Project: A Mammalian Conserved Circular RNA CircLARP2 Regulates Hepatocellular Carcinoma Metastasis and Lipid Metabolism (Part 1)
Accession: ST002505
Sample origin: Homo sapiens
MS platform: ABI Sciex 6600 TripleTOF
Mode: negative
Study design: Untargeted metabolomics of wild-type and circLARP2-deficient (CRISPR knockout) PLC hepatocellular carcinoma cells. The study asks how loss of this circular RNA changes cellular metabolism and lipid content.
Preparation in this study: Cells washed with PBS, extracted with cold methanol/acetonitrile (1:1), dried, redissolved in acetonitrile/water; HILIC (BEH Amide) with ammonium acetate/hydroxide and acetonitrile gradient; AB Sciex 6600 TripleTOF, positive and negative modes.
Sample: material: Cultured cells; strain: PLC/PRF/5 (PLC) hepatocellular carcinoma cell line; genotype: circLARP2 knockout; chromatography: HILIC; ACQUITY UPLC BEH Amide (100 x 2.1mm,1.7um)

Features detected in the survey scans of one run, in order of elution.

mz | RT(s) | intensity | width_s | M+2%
788.5843 | 711 | 3.8e5 | 18 | -
1118.7587 | 711 | 1.9e5 | 6 | -
1529.1774 | 711 | 1.8e5 | 8 | -
904.5331 | 711 | 1.6e5 | 5 | -
767.5447 | 711 | 1.4e5 | 12 | -
911.6232 | 711 | 1.0e5 | 7 | -
1164.7667 | 712 | 9.8e5 | 7 | 33
694.6013 | 712 | 1.9e5 | 5 | -
744.5942 | 713 | 6.8e5 | 10 | -
782.5340 | 713 | 5.1e5 | 21 | -
872.6048 | 713 | 3.8e5 | 8 | -
791.5791 | 713 | 3.7e5 | 4 | -
870.5667 | 713 | 3.6e5 | 6 | 34
994.6024 | 713 | 3.2e5 | 10 | -
988.5831 | 713 | 2.8e5 | 13 | -
848.5938 | 713 | 2.2e5 | 21 | -
1590.1879 | 713 | 1.7e5 | 10 | -
1616.2053 | 713 | 1.6e5 | 7 | -
819.5951 | 713 | 1.4e5 | 7 | -
942.5913 | 713 | 9.8e4 | 10 | -
1741.2488 | 713 | 9.7e4 | 5 | -
1196.7936 | 714 | 5.4e5 | 6 | 28
854.6322 | 714 | 3.9e5 | 12 | -
824.5449 | 714 | 3.4e5 | 6 | -
916.6469 | 714 | 2.5e5 | 7 | -
789.5883 | 714 | 2.0e5 | 19 | -
910.6185 | 714 | 1.8e5 | 9 | -
594.5487 | 714 | 1.7e5 | 5 | -
875.6179 | 714 | 1.3e5 | 12 | -
868.6483 | 715 | 9.1e5 | 12 | -
794.5341 | 715 | 7.8e5 | 7 | 17
654.5715 | 715 | 2.4e5 | 6 | -
958.6177 | 715 | 2.1e5 | 6 | -
1138.7512 | 715 | 2.0e5 | 6 | -
1497.9063 | 715 | 1.4e5 | 5 | -
874.6143 | 715 | 1.4e5 | 7 | -
1292.0919 | 715 | 1.3e5 | 4 | -
1699.2671 | 715 | 1.3e5 | 6 | -
856.5046 | 715 | 1.2e5 | 7 | -
649.5549 | 715 | 1.2e5 | 4 | -
